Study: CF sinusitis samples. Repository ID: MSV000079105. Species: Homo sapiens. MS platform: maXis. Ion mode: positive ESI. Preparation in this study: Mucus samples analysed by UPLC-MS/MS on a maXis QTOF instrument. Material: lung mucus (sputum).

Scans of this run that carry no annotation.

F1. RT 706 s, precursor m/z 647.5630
strong (>30%): 647.5596
medium (5-30%): 123.0388 135.0078 158.9666 164.1445 172.1101 200.9534 218.9182 226.9559 240.9200 242.9258 255.1356 306.9719 308.9906 310.9282 311.0300 312.8860 330.8943 341.3083 363.2988 392.2899 398.8724 404.3083 444.0187 470.8357 497.0005 642.7731 644.4999

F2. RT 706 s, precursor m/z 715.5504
strong (>30%): 647.5637
medium (5-30%): 120.9834 150.1341 158.9691 175.0309 200.9547 226.9526 243.9443 249.1818 265.9609 307.9490 341.3107 363.2912 363.4316 446.8917 467.8564 524.8479 645.5664 648.5659 648.9537 649.5707 649.5787 649.7286 650.5669 650.6024 712.5968 713.5654 713.6717

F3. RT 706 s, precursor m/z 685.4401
strong (>30%): 226.9522 619.5302 620.5229 685.4406
medium (5-30%): 145.0288 158.9679 162.9458 247.0970 265.9609 271.0908 295.1352 297.2828 311.0125 336.9297 366.8999 384.1573 404.9154 425.1427 430.9277 469.9250 490.8745 502.7404 531.3284 556.8400 616.7839 618.8345 624.7671 683.4337

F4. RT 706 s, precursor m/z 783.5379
strong (>30%): 158.9630 184.0757 647.5616 648.5689
medium (5-30%): 122.0938 200.9519 216.9204 226.9564 243.9609 270.9758 310.9388 362.9225 375.9386 389.2959 390.3215 430.9319 489.8653 506.8585 534.8574 556.8246 582.8680 598.0136 641.5801 643.8736 650.5648 693.8159 780.5475 783.5417

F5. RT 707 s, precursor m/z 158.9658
strong (>30%): 102.0399 118.0701 119.0609 128.0515 145.0780 146.0858 156.0792 157.0903
medium (5-30%): 131.0574 139.0449 143.0678

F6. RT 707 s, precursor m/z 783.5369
strong (>30%): 647.5661 648.5692
medium (5-30%): 106.0654 157.0853 158.9632 184.0726 185.0801 214.1390 220.0976 226.9501 237.1109 242.9289 265.1404 265.9727 304.9945 308.9066 373.9438 377.9763 385.8911 395.1806 430.9442 438.8672 446.9001 598.4907 649.4101 721.4694 781.4763 781.7032

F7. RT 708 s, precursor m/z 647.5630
strong (>30%): 647.5610
medium (5-30%): 150.1251 226.9525 229.0173 242.9246 341.3107 363.2866 483.5342
weak (<5%): 158.9697 163.0728 174.9625 227.9554 243.9536 264.2791 270.9813 294.1821 309.0186 309.0501 309.9898 362.9227 366.9037 374.9567 377.8796 420.8858 494.3287 556.1498 566.8737 611.3885

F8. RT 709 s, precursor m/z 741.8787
strong (>30%): 200.9552 226.9523 265.9670 336.9311 404.9170 469.9174 540.8853
medium (5-30%): 130.0024 197.9809 230.9307 263.1964 294.9403 333.9551 355.9395 362.3170 363.9402 370.9174 401.9399 405.9476 424.8637 431.9198 444.7822 499.8974 563.0374 594.9224 603.5258 677.4739 682.4975

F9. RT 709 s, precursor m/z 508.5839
strong (>30%): 508.5859
medium (5-30%): 150.1300 153.0532 183.0647 197.9725 223.1314 230.9307 234.9980 239.1009 239.9602 261.2402 262.9026 270.3201 273.0702 283.1293 284.3059 302.2238 303.1310 307.1602 371.1637 374.1247 375.2149 443.3479 447.2704 464.2732 483.1667 506.4150 506.5681

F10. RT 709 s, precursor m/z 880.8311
strong (>30%): 158.9717 200.9482 217.1101 221.0760 226.9509 253.1559 258.1133 265.9660 268.9650 336.9394 362.9286 401.9416 404.9160 406.9779 407.9500 430.9147 448.3233 472.9059 494.5544 498.9723 540.8908 542.8959 567.9498 625.4985 635.8792 647.5692 702.2867 716.7640

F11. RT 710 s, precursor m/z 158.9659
strong (>30%): 104.0480 115.0577 143.0707 144.0765 145.0740 145.0777 145.0872 146.0862

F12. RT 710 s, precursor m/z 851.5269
strong (>30%): 158.9664 226.9538
medium (5-30%): 107.8561 129.9865 135.0101 189.1400 227.9592 239.9633 242.9382 265.9595 336.9348 360.9091 362.9247 404.9168 431.0847 446.9061 449.9260 502.8831 509.9638 513.9670 514.9222 582.8589 647.5577 648.5515 709.8541 751.5478 780.5596 802.7717

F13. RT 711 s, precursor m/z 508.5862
strong (>30%): 508.5859
medium (5-30%): 129.9842 200.9604 226.9469 240.2748 254.2829 255.2819 256.3068 270.3231 282.3128 296.3399 315.1571 323.2032 347.8866 351.1944 354.3680 371.1704 374.2595 408.9033 418.3134 420.8613 441.2886 453.4154 469.0410 469.3298 476.3013 505.3318 506.3434

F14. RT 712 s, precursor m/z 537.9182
strong (>30%): 129.9907 158.9659 200.9530 237.1232 265.9716 266.9767
medium (5-30%): 90.9784 197.9813 198.9651 226.9559 268.2475 282.2810 282.3128 285.3101 291.1044 295.1421 336.9275 365.1447 405.1932 420.8572 441.8741 443.8677 466.8755 493.5502 520.5813 522.5844 535.2809 536.3215

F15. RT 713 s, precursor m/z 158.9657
strong (>30%): 120.0789 145.0785 146.0847
medium (5-30%): 128.0515 142.0650 143.0797 145.9771

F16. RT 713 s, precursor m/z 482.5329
strong (>30%): 482.5330
medium (5-30%): 230.2478 254.2857 255.2913 258.2822 464.5164
weak (<5%): 104.9900 135.0008 145.0049 163.9406 208.0266 226.2536 230.9321 240.2686 242.2842 258.3064 259.2856 282.3148 287.3143 309.0991 343.2585 345.2413 408.4548 413.2895 463.1032 465.5197 480.5062 480.5499

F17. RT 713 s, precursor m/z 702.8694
strong (>30%): 226.9536
medium (5-30%): 158.9634 200.9519 294.9454 311.3003 339.2940 362.2507 362.9284 364.2640 699.6075
weak (<5%): 184.0759 216.9234 227.9563 235.1354 284.2891 336.9457 363.9273 364.9268 365.9514 378.9171 430.9203 434.8946 472.9108 497.1336 498.9115 565.8459 614.7886 660.8483

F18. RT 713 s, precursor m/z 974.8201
strong (>30%): 226.9528 265.9750 362.9232 430.9242 498.9104 499.9110 566.8887 634.8918
medium (5-30%): 151.1314 200.9561 310.9844 311.1493 345.1711 349.1722 350.1993 431.9178 515.8909 567.8815 568.8893 574.0656 647.5693 647.5832 648.5532 664.5190 673.8683 756.5591 770.8514 839.5881

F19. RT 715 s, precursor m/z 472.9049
strong (>30%): 90.9765 125.1360 129.9888 132.9897 134.0175 135.0029 172.1101 183.0432 200.9547 210.9994 242.0519 278.1417 355.2077 380.8799 422.2179 443.2097 471.3389
medium (5-30%): 158.9616 162.0477 203.1131 265.9706 272.8203 330.8943 353.0991 357.1758 394.4648 423.9208 472.8978

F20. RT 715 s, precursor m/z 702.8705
strong (>30%): 226.9540
medium (5-30%): 158.9649 294.9446 362.9279 363.9326 430.9148
weak (<5%): 189.0476 227.9588 228.9510 246.9125 250.0937 298.9184 336.9202 339.3040 431.9322 435.8912 482.5457 515.8909 583.8870 700.7422

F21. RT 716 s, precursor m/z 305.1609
strong (>30%): 290.1476 305.1613
medium (5-30%): 91.0582 212.2394 227.9854 245.0802 275.1592 292.1512
weak (<5%): 279.9136

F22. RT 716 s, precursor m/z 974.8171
strong (>30%): 216.9204 226.9544 362.9318 430.9221 498.9073 566.8861 568.9272 634.8845 647.5551
medium (5-30%): 158.9616 187.0308 218.9300 227.9554 310.1391 347.1780 363.9287 378.0731 434.9444 512.4521 567.8949 572.2122 608.9011 626.8581 637.7123 649.0044 652.8837 702.8743 816.0262

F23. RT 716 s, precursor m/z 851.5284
strong (>30%): 158.9661 226.9512
medium (5-30%): 91.9873 107.9698 146.9767 227.9579 310.9107 311.0124 336.9407 362.9333 364.9279 430.9165 437.2427 446.9021 447.9039 472.9022 498.9145 514.9059 515.9003 626.9328 647.5591 648.5485 650.5974 650.8793 676.8887 692.8438 780.5586 808.0186

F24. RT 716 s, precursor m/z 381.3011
strong (>30%): 107.9671 159.9694 174.9888 237.1140 245.0927 285.1622
medium (5-30%): 294.1411

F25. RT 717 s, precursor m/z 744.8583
strong (>30%): 336.9311 401.9297
medium (5-30%): 135.0087 158.9654 184.0728 200.9517 226.9491 265.9621 267.2607 270.9826 271.0875 294.9356 297.1627 343.0151 362.9380 381.3267 404.9208 406.9633 430.9566 436.8724 482.5462 508.5715 537.9410 605.5437 630.2609 741.3907 741.6075 742.6810

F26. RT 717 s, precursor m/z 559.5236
strong (>30%): 559.5230
medium (5-30%): 123.0433 123.1205 158.9666 174.9493 200.9536 216.9213 217.0817 219.1037 223.0957 226.9566 228.9570 270.9859 286.9496 298.0829 332.8920 357.1570 367.1172 378.8900 380.8760 431.1963 433.1656 495.2406 502.8921 544.5712 557.2674 557.3989 557.4412

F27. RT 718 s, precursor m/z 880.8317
strong (>30%): 226.9532 265.9670 294.9482 336.9265 404.9251 430.9248 498.8994
medium (5-30%): 158.9650 200.9598 217.1065 218.1121 254.1543 256.8264 270.9856 407.1064 407.9701 475.9669 522.5934 537.9271 540.9026 577.5230 608.9109 647.5615 648.5895 678.9148 718.8434 723.9910 759.7539

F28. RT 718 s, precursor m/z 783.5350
strong (>30%): 647.5637 648.5696
medium (5-30%): 122.0969 135.0031 146.9815 158.9654 184.0735 200.9550 226.9510 242.9337 265.9604 301.1384 304.9737 308.8612 309.9988 354.9039 362.9449 375.9380 377.9724 378.0498 379.1108 389.2959 404.9288 431.0062 443.9390 445.9666 480.8378 649.5748

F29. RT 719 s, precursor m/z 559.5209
strong (>30%): 559.5222
medium (5-30%): 108.0815 122.0980 123.0410 158.9666 200.9541 216.9219 276.9391 298.9218 308.9066 314.8569 324.2631 352.8885 369.1831 376.8937 424.8637 445.2734 511.4210 557.3989 557.4553
weak (<5%): 218.9211 226.9527 276.2299 339.9700 350.9707 402.8411 529.4218 556.3113

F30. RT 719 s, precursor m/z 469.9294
strong (>30%): 129.9899 200.9531
medium (5-30%): 125.0181 130.9868 132.9888 154.9747 158.9692 164.9283 167.0616 197.9759 209.0843 219.9530 221.9676 263.0543 264.1465 265.9552 266.1199 266.9647 267.1143 293.1487 307.1916 324.1520 330.8871 425.3438
weak (<5%): 451.1003

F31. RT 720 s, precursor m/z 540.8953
strong (>30%): 200.9537 265.9611 538.5975
medium (5-30%): 135.0054 180.0746 181.0856 226.9520 226.9716 266.9615 269.9974 270.9832 281.2938 282.2793 283.2934 294.9438 299.3108 309.2285 336.9319 339.0056 362.9385 404.9186 408.2395 413.2530 471.9721 475.4764 534.8481 538.3472 538.5387

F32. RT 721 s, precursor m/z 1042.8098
strong (>30%): 226.9520 430.9153 498.9129 566.9005 634.8895 702.8559
medium (5-30%): 198.9594 211.0948 216.9292 217.0406 265.2214 265.9674 270.9905 273.9556 294.9453 339.0826 413.2975 414.2724 469.9293 499.9108 647.5653 648.5671 737.3700 769.9526 771.8675 848.3356 861.4163 910.4472

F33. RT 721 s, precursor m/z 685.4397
strong (>30%): 158.9651 226.9572 362.9347 431.9239 685.4379
medium (5-30%): 150.1324 151.1363 200.9519 221.1115 235.1476 265.9771 300.9105 302.2169 348.0166 366.9076 367.8994 403.1767 421.8908 437.8921 482.8430 486.9098 532.8387 615.5389 619.5628 643.2728 682.7159 683.4354 683.5922

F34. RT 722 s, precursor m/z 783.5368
strong (>30%): 226.9527 647.5651 648.5687
medium (5-30%): 135.0031 158.9641 178.9734 184.0717 200.9533 221.1145 241.9373 270.9924 303.0963 341.3070 362.9344 375.9533 378.9224 401.9468 403.2406 443.4359 443.9641 514.8829 514.9285 532.8709 556.8353 647.7324 649.5728 663.4601 763.4557

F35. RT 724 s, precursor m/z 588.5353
strong (>30%): 226.9529 588.5385
medium (5-30%): 129.9865 135.0008 136.1177 150.9749 158.9641 227.9613 228.9661 241.1424 247.0188 254.9862 265.9609 266.1297 284.3227 287.3003 293.1385 301.2040 310.1952 325.1632 336.9421 337.9401 409.1568 412.8445 503.8744 521.2749 581.7586 585.5521

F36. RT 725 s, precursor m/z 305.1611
strong (>30%): 212.2369 263.1479 292.1172 293.2101 303.1587 305.1638
medium (5-30%): 91.0582 149.1367 212.0443 213.2382 274.1467 290.1890 293.1248

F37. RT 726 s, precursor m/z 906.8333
strong (>30%): 226.9534 362.9306 430.9150 498.9074 566.8857
medium (5-30%): 90.9765 147.0997 158.9695 216.9264 234.8974 242.9258 243.9443 255.9501 294.9419 363.9477 431.9134 444.0480 499.9108 546.9051 558.9223 566.9637 567.9104 569.8485 606.1296 626.8481 691.8149 838.8416 897.3676

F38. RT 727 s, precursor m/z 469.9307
strong (>30%): 129.9877 158.9646 197.9711
medium (5-30%): 130.9708 130.9890 131.9977 132.9874 149.0589 191.1164 198.9622 199.0380 200.9496 209.0871 217.0406 221.9756 224.9306 226.9480 246.9250 255.2978 265.9576 293.1725 401.0216 420.8572 423.3063 467.4002

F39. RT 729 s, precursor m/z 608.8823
strong (>30%): 200.9531 226.9526 265.9637 270.9782 282.3185 283.3219
medium (5-30%): 97.1014 129.9933 132.9851 135.0017 158.9652 165.1737 197.0859 201.9603 230.9247 232.9129 249.1472 253.1115 268.9422 282.0754 299.9102 336.9334 362.9309 380.9886 383.8882 415.2824 466.8841 604.0148

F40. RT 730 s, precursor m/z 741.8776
strong (>30%): 184.0759 197.9806 226.9520 265.9627 294.9404 336.9286 401.9427
medium (5-30%): 129.9910 135.0031 158.9623 178.9121 200.9521 231.0729 239.0916 243.9505 263.1544 268.9629 333.9568 343.8708 351.0415 422.1934 469.9250 472.9022 498.8940 511.9161 609.9131 675.6002 684.6569

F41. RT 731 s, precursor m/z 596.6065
strong (>30%): 340.3591 596.6084
medium (5-30%): 158.9616 164.9513 200.9580 216.9265 226.9498 240.2563 244.9743 255.9341 262.2609 270.9859 283.2622 284.2623 286.3161 295.9290 312.2931 325.0699 341.3556 342.3041 342.3741 381.2995 398.9281 422.8602 430.9084 470.0587 492.8430 558.8470

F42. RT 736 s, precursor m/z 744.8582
strong (>30%): 158.9666 200.9547 226.9563 265.9633 270.9815 336.9280 605.5638
medium (5-30%): 136.1177 227.9583 254.1035 263.1705 264.9330 268.9425 268.9846 271.9828 272.9847 337.4098 337.9291 361.1398 404.9132 483.5342 500.8412 606.3060 675.6268 697.6322 707.3815 721.9148 742.8297

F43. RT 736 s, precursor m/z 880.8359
strong (>30%): 129.9933 174.9388 226.9509 270.9826 362.9353 394.0341 430.9189 608.8819 610.9246 676.8795 741.8759
medium (5-30%): 150.1227 158.9638 381.3022 469.9314 498.9124 498.9767 566.8896 576.9253 583.8967 601.2056 605.9063 638.8234 678.2926 744.8900 800.2982 826.8064 870.7874

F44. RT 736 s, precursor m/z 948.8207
strong (>30%): 150.1300 226.9532 227.9644 268.9389 270.9727 309.9954 339.0386 362.9324 363.9363 404.9288 413.2652 519.0871 540.8985 580.9045 605.9151 608.8851 634.8741 642.0770 673.8916 675.8950 676.8688 745.8953 809.9060 814.8214 823.2737 838.8904 876.3400 907.8175

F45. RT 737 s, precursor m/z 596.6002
strong (>30%): 283.2639 340.3581 596.6004
medium (5-30%): 96.9249 129.9887 144.9354 158.9629 200.9548 210.0898 216.9271 226.9506 265.9674 294.9335 311.2982 313.3261 325.1166 326.9061 341.3651 346.9852 355.8606 436.4981 458.8596 492.5621 557.8783 563.3774 578.5996 581.3315 593.8307

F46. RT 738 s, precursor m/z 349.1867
strong (>30%): 203.1017 349.1836
medium (5-30%): 129.9842 230.0605 232.0571 240.0373 279.1217 292.1682 301.1764 304.1887 305.1649 331.3289 337.2015 346.1960 347.3338

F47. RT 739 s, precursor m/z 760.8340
strong (>30%): 135.0054 158.9661 184.0760 216.9231 226.9556 270.9859 352.8979 362.9302
medium (5-30%): 122.0958 138.0306 175.9721 219.0625 244.2646 265.9579 282.9545 315.2525 325.0591 357.1570 375.9438 420.8735 421.9112 422.9379 424.1830 425.2002 490.8481 498.8745 528.9548 700.9214

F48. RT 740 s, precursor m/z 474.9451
strong (>30%): 107.9698 135.0068 200.9541 270.9871 369.1487 473.3147 473.3610
medium (5-30%): 201.9547 202.9845 216.9204 222.1277 226.9602 230.9337 242.9289 245.1145 269.9385 277.1866 307.1707 325.1776 340.9798 341.2040 413.2611 416.1873 430.2587 433.0041 436.8765 472.3354 473.3957

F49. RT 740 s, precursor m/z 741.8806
strong (>30%): 184.0766 200.9548 226.9527 265.9686 336.9326 381.2950 401.9387 404.9197 413.2813
medium (5-30%): 128.9493 129.9923 197.9799 207.1320 235.1262 271.1661 289.9138 382.3144 400.9021 404.0963 425.0443 438.2711 468.9375 469.9142 472.9222 507.9568 556.4831 725.1267 739.7026

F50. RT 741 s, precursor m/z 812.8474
strong (>30%): 150.1300 226.9530
medium (5-30%): 135.0078 200.9491 229.0112 265.9626 270.9859 294.9388 313.1042 363.9381 381.3006 404.9301 413.2652 430.9177 469.9278 472.8979 498.9057 540.9056 542.9264 608.8825 609.8987 624.0211 673.9011 680.8503 746.2758 772.9044 809.5128 810.8034

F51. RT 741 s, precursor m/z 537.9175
strong (>30%): 129.9895 193.0859 197.9748 200.9557 226.9532 265.9640 282.3127 301.2109
medium (5-30%): 90.9765 132.9874 150.0690 165.0484 178.0905 230.9307 264.9719 269.2197 270.3245 299.9205 306.2470 323.1638 334.1678 335.2528 349.1015 368.8772 406.9056 441.3012 520.5919 535.3241
